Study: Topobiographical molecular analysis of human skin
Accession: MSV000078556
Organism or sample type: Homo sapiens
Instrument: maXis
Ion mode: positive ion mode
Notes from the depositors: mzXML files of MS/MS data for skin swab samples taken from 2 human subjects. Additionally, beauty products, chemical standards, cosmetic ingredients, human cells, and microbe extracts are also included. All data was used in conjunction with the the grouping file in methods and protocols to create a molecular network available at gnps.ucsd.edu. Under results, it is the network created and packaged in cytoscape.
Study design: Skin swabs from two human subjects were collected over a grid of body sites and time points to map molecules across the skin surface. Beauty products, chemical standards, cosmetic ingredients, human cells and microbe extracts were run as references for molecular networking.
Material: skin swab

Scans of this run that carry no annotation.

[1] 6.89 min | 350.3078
119.082:3 128.112:3 133.084:18 135.109:3 139.109:4 141.161:3 151.095:100 152.099:9 169.107:3 171.034:3 177.008:5 219.011:3 242.160:3 293.244:3 314.267:4 331.256:3 333.264:3 333.297:11

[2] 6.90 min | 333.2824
105.031:23 105.071:5 106.036:6 119.085:11 133.084:11 137.090:4 149.058:100 150.063:15 151.063:4 151.094:31 189.013:5 261.178:5 286.057:6 292.713:4 295.216:9 314.246:7 331.206:6 331.303:5

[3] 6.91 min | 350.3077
95.113:3 107.067:10 119.082:7 127.151:3 133.085:14 142.937:3 151.095:100 152.099:6 183.207:7 227.234:3 234.073:3 271.263:3 311.243:3 331.257:4 332.107:3 333.299:29 334.302:9 348.198:3

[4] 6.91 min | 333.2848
105.032:27 106.033:5 109.102:5 120.087:5 133.085:12 137.130:4 148.935:4 149.058:100 150.062:18 151.094:17 155.037:5 181.158:4 183.209:5 193.157:5 213.157:5 271.237:5 282.076:5 317.202:5

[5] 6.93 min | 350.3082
89.059:5 110.101:3 128.087:3 133.086:17 134.950:3 135.042:4 151.095:100 152.097:13 153.093:5 175.109:4 183.210:6 187.145:3 221.149:6 266.140:4 311.250:4 333.299:24 334.299:8 348.304:4

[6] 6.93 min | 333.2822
105.032:35 106.037:6 107.070:7 113.127:8 149.058:100 150.064:16 150.875:10 151.095:50 152.103:8 163.149:7 187.107:6 189.160:6 225.227:6 292.145:6 295.053:8 297.210:7 331.212:8 333.279:10

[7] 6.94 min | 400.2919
95.086:18 105.031:26 153.933:15 159.117:15 160.124:17 177.090:100 177.127:19 178.093:31 213.128:18 229.066:16 252.231:19 260.048:17 311.131:20 317.185:16 365.164:18 365.316:16 397.230:16 397.338:16

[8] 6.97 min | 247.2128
103.073:5 104.077:9 117.091:6 121.098:8 131.107:8 133.099:4 135.118:5 153.024:5 159.137:5 164.022:5 168.144:5 193.118:4 209.186:6 211.130:5 211.206:5 229.214:100 230.218:21 232.994:5

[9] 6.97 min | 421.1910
105.032:100 125.094:24 133.083:53 137.064:25 173.130:24 177.088:48 179.096:42 209.058:25 247.225:26 251.042:40 271.256:25 284.210:30 295.186:25 313.212:25 323.211:31 357.312:25 365.136:25 419.318:41

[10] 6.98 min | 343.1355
105.032:55 135.118:6 162.913:6 163.072:100 164.076:29 165.083:6 183.168:5 185.005:6 191.068:7 246.196:6 251.241:13 279.089:6 285.284:7 289.149:6 307.253:11 308.289:6 341.264:8 341.301:6

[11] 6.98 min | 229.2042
97.099:33 101.061:43 103.075:100 104.077:22 107.084:33 109.100:57 117.090:64 118.089:19 121.100:21 125.096:21 135.114:40 139.109:22 145.120:31 149.129:22 151.108:19 159.137:23 173.154:22 191.179:42

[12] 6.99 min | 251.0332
111.127:100 152.058:36 153.069:58 168.059:36 169.059:31 176.973:31 193.193:37 206.816:28 231.222:31 232.073:31 233.039:34 235.200:33 249.144:52 249.255:30

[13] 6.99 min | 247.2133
103.076:6 113.098:7 117.087:7 131.111:7 139.112:7 141.121:7 153.091:7 159.142:7 167.019:8 173.130:6 173.151:12 180.990:6 191.178:7 193.115:6 212.134:7 229.214:100 229.249:7 230.215:20

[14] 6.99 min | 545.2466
105.069:64 112.068:73 129.055:79 205.113:73 208.168:67 237.075:67 244.178:64 273.211:73 279.827:73 314.203:67 337.099:100 338.107:91 364.844:79 399.063:70 402.159:73 523.252:73 542.496:100 543.368:76

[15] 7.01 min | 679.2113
133.079:4 135.084:4 165.108:4 193.157:4 243.182:4 245.136:4 251.120:4 252.938:5 265.165:5 337.103:72 338.105:11 365.135:100 366.138:30 367.140:4 416.677:5 453.135:4 667.471:4 677.454:4

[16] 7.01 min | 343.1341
105.032:24 137.974:6 155.142:7 163.075:100 164.077:21 176.149:6 184.038:7 200.239:6 211.200:6 213.184:6 228.047:7 251.239:11 284.060:6 299.167:6 309.114:8 324.363:7 325.270:7 326.278:6

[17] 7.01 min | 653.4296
102.065:5 133.081:6 142.051:4 201.119:4 231.111:4 233.064:4 337.103:100 338.108:37 338.269:5 365.135:16 366.141:5 424.174:4 484.268:5 539.374:5 609.429:4 628.950:5 644.128:5 651.459:6

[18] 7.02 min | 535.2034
119.046:47 119.087:53 121.063:56 121.097:56 143.009:53 158.088:47 182.126:60 191.107:64 225.114:58 251.180:53 278.120:53 306.143:56 325.306:53 362.736:51 499.382:100 532.380:71 533.271:84 533.380:80

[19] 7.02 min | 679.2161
103.071:4 111.044:4 178.995:4 187.108:4 208.137:4 245.158:4 245.232:4 267.049:4 299.236:4 333.295:5 337.104:61 338.105:12 365.135:100 366.137:43 456.761:5 493.353:4 541.306:4 677.411:4

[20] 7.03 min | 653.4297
141.114:10 205.016:4 311.252:9 337.102:100 337.199:5 338.104:19 349.199:4 355.285:8 358.217:4 365.133:32 366.139:8 395.280:4 487.335:4 537.284:4 612.410:4 614.899:4 651.229:4 651.404:4

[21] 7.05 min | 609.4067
105.069:9 145.100:8 159.115:11 163.073:15 221.117:7 256.261:7 311.255:19 365.133:7 395.366:100 396.367:23 397.369:10 411.358:14 412.368:7 430.373:9 526.429:9 531.385:16 532.390:8 601.413:8

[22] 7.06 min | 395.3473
91.051:24 105.069:24 119.083:22 131.085:56 133.099:56 145.099:61 151.096:25 157.099:26 159.115:63 173.128:23 188.150:24 195.118:100 215.182:22 241.189:25 275.271:40 285.259:22 377.326:33 378.335:32

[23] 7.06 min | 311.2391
97.101:43 123.046:37 151.915:37 183.098:37 208.961:41 209.133:49 235.957:41 243.169:39 247.004:39 271.054:45 279.225:37 288.028:43 292.244:31 296.196:41 309.124:100

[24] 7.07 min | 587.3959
102.065:55 133.085:82 177.110:57 255.233:59 256.260:78 261.181:55 285.278:73 297.227:53 337.100:100 411.363:90 509.405:57 522.257:65 548.504:55 556.908:57 571.311:59 578.911:86 580.413:53 581.870:57

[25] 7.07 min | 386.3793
97.101:8 109.104:7 190.097:7 237.223:7 324.195:8 324.362:8 325.270:7 330.100:9 341.168:7 350.371:35 351.384:8 353.357:7 353.716:8 366.338:7 368.385:100 369.387:29 370.392:10 384.413:7

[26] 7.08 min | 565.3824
133.084:66 177.110:30 219.085:19 251.118:19 267.159:21 295.215:18 297.234:19 325.195:27 399.187:18 488.363:20 534.892:27 548.900:20 556.896:100 557.397:55 559.379:38 559.869:20 563.356:23 563.481:19

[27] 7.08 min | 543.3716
123.079:26 133.083:49 275.091:21 297.186:19 313.268:26 337.106:25 369.197:20 425.284:19 505.302:19 510.005:35 534.887:100 535.381:84 535.888:68 537.366:40 538.377:24 541.282:25 541.391:22 541.870:36

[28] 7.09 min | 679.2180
157.099:4 163.073:6 197.961:4 221.145:5 237.115:4 243.141:4 275.259:4 293.224:4 336.079:4 337.103:43 338.107:22 349.274:4 365.134:100 366.137:29 557.403:8 559.416:5 642.484:6 677.351:20

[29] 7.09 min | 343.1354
105.032:40 106.031:7 107.080:6 119.082:6 123.118:6 163.072:100 164.076:16 165.080:6 167.992:7 173.128:7 233.122:7 251.240:11 309.223:6 311.261:6 317.188:6 325.202:6 330.165:8 341.256:13

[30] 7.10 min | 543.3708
117.090:20 133.086:21 199.124:21 221.139:21 325.193:21 337.100:25 377.208:27 436.782:28 501.370:21 511.805:21 514.372:24 523.320:26 526.979:21 527.376:25 534.884:92 535.385:100 535.882:36 537.871:27

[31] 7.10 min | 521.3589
102.066:13 131.068:11 133.085:23 163.086:11 177.091:15 180.116:12 285.298:11 309.240:11 333.195:11 337.098:12 414.757:23 417.749:11 477.314:11 512.867:100 513.371:53 513.874:30 515.340:49 515.852:19

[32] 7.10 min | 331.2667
95.084:4 105.032:16 110.103:4 124.122:3 149.058:100 150.061:8 151.063:3 151.141:4 165.162:4 193.127:4 221.221:7 222.224:4 224.056:4 239.235:21 312.289:4 313.272:13 313.316:4 314.274:11

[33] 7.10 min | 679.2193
163.147:4 202.123:5 209.133:4 239.232:4 249.114:4 313.284:4 331.284:5 337.103:72 338.111:12 349.161:4 349.283:5 365.133:100 366.138:41 367.145:8 540.381:4 557.398:9 660.443:5 677.354:25

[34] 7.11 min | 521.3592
133.083:12 150.119:8 168.105:9 177.111:14 221.138:8 226.058:8 227.159:20 243.149:8 415.259:14 489.492:9 493.343:14 499.861:8 512.871:100 513.370:60 513.872:32 515.346:18 515.852:20 519.321:10

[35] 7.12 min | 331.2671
105.032:20 109.100:7 119.085:9 121.096:8 123.114:8 141.095:7 149.058:100 150.060:8 152.064:6 157.017:8 161.127:7 230.869:7 239.235:12 240.244:7 281.933:8 296.723:7 313.271:34 314.270:7

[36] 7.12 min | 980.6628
111.077:100 121.102:86 123.077:83 129.050:76 178.089:83 227.126:86 243.160:79 341.029:79 353.223:86 357.055:97 401.410:79 429.122:83 442.198:86 521.357:83 668.430:79 827.060:83 901.746:79 918.745:93

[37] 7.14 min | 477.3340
133.086:18 177.109:13 221.141:12 252.158:9 349.781:9 362.224:24 370.733:13 421.362:8 441.321:11 460.331:17 460.835:9 462.393:10 468.844:100 469.345:96 469.849:26 471.324:33 471.823:20 475.327:9

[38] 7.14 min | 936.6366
95.082:43 131.048:33 133.082:100 177.111:31 219.114:35 221.132:35 229.144:32 235.005:31 245.120:36 272.985:31 318.163:35 395.367:40 399.286:40 505.407:32 526.226:38 662.760:33 919.649:81 921.653:32

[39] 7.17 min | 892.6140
113.062:42 133.082:44 134.090:40 152.062:40 162.992:46 245.811:54 249.207:44 285.279:47 307.173:39 365.130:67 503.223:51 704.348:40 739.318:44 875.625:100 876.639:70 877.639:40 889.486:60 890.456:65

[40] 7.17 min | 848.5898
98.062:19 117.090:20 127.108:24 133.086:26 177.110:20 217.199:20 229.123:23 285.279:37 327.194:34 338.127:20 350.243:27 377.186:20 486.299:20 635.379:32 641.325:20 831.603:100 832.615:71 833.612:24

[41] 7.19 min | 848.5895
115.070:10 133.085:30 177.107:42 221.133:12 283.092:10 300.289:10 306.147:10 353.217:21 359.247:10 394.991:11 397.257:14 405.255:10 461.372:10 511.333:20 711.061:10 831.607:100 832.605:31 833.612:15

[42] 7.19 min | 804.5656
93.073:15 109.098:24 117.089:14 133.085:24 177.109:24 200.155:16 204.044:14 253.901:18 285.277:33 311.179:25 324.320:14 350.943:14 353.213:31 464.345:18 592.364:15 787.576:100 788.580:39 789.581:21

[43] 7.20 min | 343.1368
105.032:44 106.033:5 118.941:5 121.058:5 129.091:5 139.151:6 161.059:5 163.074:100 164.077:15 189.160:5 253.204:5 261.130:5 275.263:5 291.270:12 300.284:8 301.288:10 302.149:5 309.278:13

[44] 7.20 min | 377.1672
149.051:7 152.062:7 153.066:11 175.013:12 187.028:8 195.119:8 231.102:8 251.045:100 252.044:16 260.212:7 266.257:7 269.055:13 271.977:8 278.707:8 329.204:8 335.234:7 353.170:8 375.279:14

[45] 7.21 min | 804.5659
133.083:42 177.112:29 221.135:23 265.163:26 285.278:17 293.181:22 311.185:59 312.192:22 353.220:15 353.263:14 373.331:14 472.239:13 547.400:29 548.401:29 787.579:100 788.583:44 789.575:17 801.607:13

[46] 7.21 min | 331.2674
93.073:5 95.084:14 105.032:20 109.100:19 113.130:9 123.116:6 125.131:6 137.131:8 149.058:100 150.066:18 165.162:7 239.235:52 240.239:12 257.246:17 311.181:7 313.272:96 314.274:22 329.195:5

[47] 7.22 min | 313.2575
105.031:21 109.098:13 119.080:8 125.063:9 133.012:8 135.040:8 135.114:9 136.047:9 149.058:100 150.061:14 161.095:13 191.000:8 203.116:8 228.158:8 239.236:22 268.842:8 279.195:10 311.160:27

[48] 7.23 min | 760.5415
117.089:14 131.084:9 133.083:14 134.087:13 168.103:8 177.107:12 221.136:16 245.129:8 285.275:20 329.306:11 353.219:9 365.134:12 373.323:9 459.285:10 479.394:11 547.324:19 743.550:100 744.554:59

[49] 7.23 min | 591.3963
109.102:2 145.100:3 149.130:3 157.098:3 304.262:3 411.360:100 412.363:28 413.366:4 429.370:14 430.379:4

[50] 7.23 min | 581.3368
111.044:40 121.098:40 133.065:36 161.061:67 169.123:47 179.069:100 198.165:42 231.171:40 238.216:44 267.150:60 277.173:40 291.157:38 291.202:42 302.215:40 337.101:38 338.109:40 365.129:38 565.394:45

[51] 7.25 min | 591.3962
107.047:4 123.121:2 131.084:3 133.096:2 135.115:4 149.132:3 157.102:3 159.115:2 185.126:2 202.168:2 298.253:2 411.360:100 412.365:23 413.364:6 429.369:10 430.372:5

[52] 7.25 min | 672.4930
105.031:10 125.095:8 133.086:14 134.088:15 141.159:11 149.056:14 163.072:22 177.112:21 221.139:9 265.162:15 285.279:23 329.305:13 343.149:10 365.125:11 459.273:12 655.499:100 656.501:42 657.504:10

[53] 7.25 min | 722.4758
105.030:49 119.082:42 123.042:42 164.078:44 177.109:47 185.078:42 233.176:46 337.105:91 365.133:95 373.204:44 381.108:77 407.195:44 701.537:58 718.555:98 719.317:82 719.459:51 719.556:97 720.555:100

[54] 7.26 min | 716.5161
105.030:39 136.920:23 177.091:83 178.097:21 263.094:24 293.207:21 301.182:22 325.195:28 337.107:30 376.337:26 377.195:72 378.195:30 397.263:26 412.249:21 537.059:24 591.380:28 699.522:100 700.532:58

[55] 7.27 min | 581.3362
105.039:81 111.039:81 139.074:81 177.093:84 199.124:74 201.114:87 219.111:71 245.223:71 265.161:90 334.125:71 335.209:74 345.900:71 377.202:74 412.193:90 428.242:77 542.409:74 543.391:100 579.530:84

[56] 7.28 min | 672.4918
105.032:23 131.070:29 133.086:22 163.074:44 177.110:21 209.012:19 285.278:38 286.281:18 309.190:16 315.117:16 329.303:17 343.152:21 344.149:23 353.209:16 365.135:21 523.414:17 655.498:100 656.500:32

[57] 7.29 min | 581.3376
109.095:8 133.085:25 177.110:21 178.107:9 221.135:14 231.135:9 285.272:16 295.181:12 327.204:10 329.302:14 337.123:9 365.137:11 371.222:19 394.217:9 402.375:9 505.414:10 567.449:100 568.447:43

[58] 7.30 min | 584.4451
117.090:3 133.085:11 177.110:10 197.224:3 221.136:5 241.249:4 265.163:3 285.277:10 309.188:3 329.303:9 371.225:14 523.419:3 524.424:3 567.444:100 568.447:27 569.451:7 581.363:10 582.365:9

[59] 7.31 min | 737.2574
105.073:9 119.082:10 177.089:18 204.080:16 232.074:100 233.033:10 233.079:9 237.020:8 249.783:10 250.085:77 251.088:13 362.208:21 365.133:10 369.147:9 379.142:10 379.234:20 380.236:15 386.136:8

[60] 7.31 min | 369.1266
105.031:79 118.037:18 121.095:18 141.018:21 177.088:100 178.994:18 185.011:21 239.056:32 239.232:22 257.068:24 275.075:49 325.054:29 353.312:21 354.262:21 355.089:22 361.096:24 366.133:31 367.134:32
